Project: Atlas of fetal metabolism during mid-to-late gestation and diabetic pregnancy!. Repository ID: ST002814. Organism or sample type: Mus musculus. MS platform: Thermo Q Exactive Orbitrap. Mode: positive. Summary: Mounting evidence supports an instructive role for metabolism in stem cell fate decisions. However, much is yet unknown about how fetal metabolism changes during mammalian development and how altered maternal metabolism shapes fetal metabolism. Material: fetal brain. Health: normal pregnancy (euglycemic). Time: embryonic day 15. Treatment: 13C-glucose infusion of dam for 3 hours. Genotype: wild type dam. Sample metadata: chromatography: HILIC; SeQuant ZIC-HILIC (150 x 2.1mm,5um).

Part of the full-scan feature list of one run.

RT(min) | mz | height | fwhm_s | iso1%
4.46 | 176.0656 | 3.8e4 | 32 | -
4.46 | 197.1130 | 3.7e4 | 26 | -
4.46 | 162.0216 | 3.2e4 | 38 | -
4.46 | 233.0420 | 2.7e4 | 29 | -
4.46 | 86.0758 | 2.0e4 | 41 | -
4.46 | 163.0864 | 1.9e4 | 16 | -
4.46 | 147.1014 | 1.8e4 | 32 | -
4.52 | 192.0652 | 1.7e5 | 26 | -
4.52 | 204.1635 | 1.1e5 | 41 | -
4.52 | 168.0765 | 9.1e4 | 26 | -
4.52 | 420.1788 | 9.0e4 | 26 | -
4.52 | 132.1101 | 7.0e4 | 45 | -
4.52 | 261.1204 | 6.3e4 | 64 | -
4.52 | 144.1471 | 4.6e4 | 16 | -
4.52 | 601.3330 | 4.4e4 | 35 | -
4.52 | 253.1288 | 3.2e4 | 51 | -
4.52 | 144.1202 | 3.0e4 | 29 | -
4.52 | 144.0813 | 2.8e4 | 45 | -
4.52 | 175.0014 | 2.7e4 | 22 | -
4.52 | 430.1530 | 2.1e4 | 23 | -
4.52 | 86.0880 | 1.9e4 | 38 | -
4.52 | 81.0452 | 1.5e4 | 38 | -
4.52 | 359.2169 | 1.5e4 | 26 | -
4.57 | 204.1099 | 1.6e5 | 35 | -
4.57 | 165.0860 | 1.3e5 | 25 | -
4.57 | 76.0763 | 1.3e5 | 32 | -
4.57 | 198.0871 | 1.3e5 | 29 | -
4.57 | 132.1240 | 8.5e4 | 38 | -
4.57 | 159.0276 | 7.6e4 | 32 | -
4.57 | 267.1332 | 7.4e4 | 32 | -
4.57 | 205.2029 | 6.8e4 | 35 | -
4.57 | 184.0575 | 6.4e4 | 25 | -
4.57 | 121.0572 | 4.9e4 | 25 | -
4.57 | 102.0907 | 3.8e4 | 25 | -
4.57 | 206.1696 | 3.6e4 | 22 | -
4.57 | 399.0181 | 3.6e4 | 35 | -
4.57 | 233.1128 | 3.5e4 | 45 | -
4.57 | 274.1755 | 3.4e4 | 57 | -
4.57 | 247.0474 | 3.3e4 | 22 | -
4.57 | 152.0704 | 3.1e4 | 29 | -
4.57 | 325.1426 | 1.8e4 | 26 | -
4.62 | 85.0282 | 1.7e5 | 32 | -
4.62 | 205.1206 | 1.4e5 | 32 | -
4.62 | 206.0501 | 1.3e5 | 35 | -
4.62 | 102.0665 | 1.0e5 | 25 | -
4.62 | 132.1086 | 1.0e5 | 29 | -
4.62 | 122.0691 | 7.3e4 | 25 | -
4.62 | 132.0898 | 6.6e4 | 29 | -
4.62 | 205.0476 | 6.4e4 | 35 | -
4.62 | 373.1630 | 5.3e4 | 22 | -
4.62 | 263.1959 | 4.3e4 | 35 | -
4.62 | 161.0918 | 3.8e4 | 35 | -
4.62 | 325.1785 | 2.7e4 | 35 | -
4.62 | 260.0630 | 2.5e4 | 19 | -
4.62 | 427.1810 | 2.5e4 | 16 | -
4.68 | 132.1059 | 2.2e5 | 35 | -
4.68 | 350.1913 | 2.0e5 | 29 | 38
4.68 | 204.1356 | 1.6e5 | 32 | -
4.68 | 204.0847 | 1.1e5 | 35 | -
4.68 | 244.0891 | 1.0e5 | 29 | -
4.68 | 145.0493 | 9.7e4 | 38 | -
4.68 | 204.1384 | 9.3e4 | 41 | -
4.68 | 322.1599 | 6.0e4 | 25 | -
4.68 | 190.0821 | 5.5e4 | 32 | -
4.68 | 413.1401 | 4.8e4 | 25 | -
4.68 | 204.1472 | 4.8e4 | 32 | -
4.68 | 100.1116 | 3.7e4 | 29 | -
4.68 | 121.0855 | 3.5e4 | 16 | -
4.68 | 416.2594 | 2.6e4 | 20 | -
4.68 | 110.0716 | 2.2e4 | 178 | -
4.68 | 333.1679 | 2.0e4 | 38 | -
4.73 | 133.0990 | 1.7e5 | 35 | -
4.73 | 118.0950 | 1.4e5 | 35 | -
4.73 | 206.1640 | 1.2e5 | 22 | -
4.73 | 132.1121 | 1.0e5 | 29 | -
4.73 | 206.0529 | 9.9e4 | 22 | -
4.73 | 353.2013 | 7.5e4 | 25 | -
4.73 | 514.3112 | 6.9e4 | 35 | -
4.73 | 132.0920 | 6.8e4 | 35 | -
4.73 | 118.0501 | 6.0e4 | 51 | -
4.73 | 205.1604 | 6.0e4 | 32 | -
4.73 | 206.0893 | 3.9e4 | 25 | -
4.73 | 302.2067 | 2.8e4 | 22 | -
4.78 | 118.0695 | 2.0e5 | 32 | -
4.78 | 132.0816 | 1.2e5 | 32 | -
4.78 | 186.1123 | 9.3e4 | 35 | -
4.78 | 252.1619 | 3.7e4 | 35 | -
4.78 | 132.0567 | 2.6e4 | 35 | -
4.83 | 204.1573 | 2.2e5 | 38 | -
4.83 | 130.0499 | 1.8e5 | 51 | -
4.83 | 118.0801 | 1.7e5 | 19 | -
4.83 | 320.1808 | 1.6e5 | 22 | 19
4.83 | 202.1185 | 1.3e5 | 38 | -
4.83 | 118.0788 | 1.2e5 | 22 | -
4.83 | 118.1056 | 1.1e5 | 22 | -
4.83 | 206.2094 | 9.0e4 | 32 | -
4.83 | 164.0916 | 8.2e4 | 82 | -
4.83 | 257.0529 | 5.7e4 | 32 | -
4.83 | 321.2011 | 4.2e4 | 22 | -
4.83 | 286.0960 | 3.4e4 | 19 | -
